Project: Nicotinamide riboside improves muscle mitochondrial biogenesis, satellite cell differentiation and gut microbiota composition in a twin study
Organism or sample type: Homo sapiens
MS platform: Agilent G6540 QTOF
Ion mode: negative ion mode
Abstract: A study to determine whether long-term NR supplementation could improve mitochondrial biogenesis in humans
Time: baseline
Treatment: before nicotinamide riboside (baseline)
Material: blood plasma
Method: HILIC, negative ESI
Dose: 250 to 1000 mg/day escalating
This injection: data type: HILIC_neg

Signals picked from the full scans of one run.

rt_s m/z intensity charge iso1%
506 350.992 1.1e3 - -
507 259.000 1.1e3 - -
507 514.995 1.0e3 - -
507 637.001 9.6e2 - -
507 390.998 1.0e3 - -
507 418.993 9.9e2 - -
507 619.004 9.2e2 - -
508 396.994 1.1e3 - -
508 306.995 9.1e2 - -
509 636.994 1.2e3 - -
509 344.987 1.0e3 - -
509 458.995 9.9e2 - -
509 322.994 9.8e2 - -
510 426.988 9.5e2 - -
510 567.001 9.2e2 - -
510 296.996 9.5e2 - -
511 388.995 9.1e2 - -
512 373.003 9.5e2 - -
512 432.995 9.4e2 - -
512 400.994 9.1e2 - -
512 358.997 1.0e3 - -
512 599.000 1.0e3 - -
512 413.004 9.2e2 - -
513 454.994 9.5e2 - -
513 456.995 9.3e2 - -
514 356.996 1.1e3 - -
514 398.996 9.9e2 - -
514 392.994 9.3e2 - -
515 300.993 1.2e3 - -
515 423.000 1.2e3 - -
515 228.992 9.5e2 - -
515 532.995 9.6e2 - -
516 218.988 1.2e3 - -
516 586.999 9.4e2 - -
516 378.992 9.2e2 - -
518 276.993 1.3e3 - -
519 521.000 9.8e2 - -
519 334.996 9.1e2 - -
519 468.993 1.0e3 - -
520 452.995 1.0e3 - -
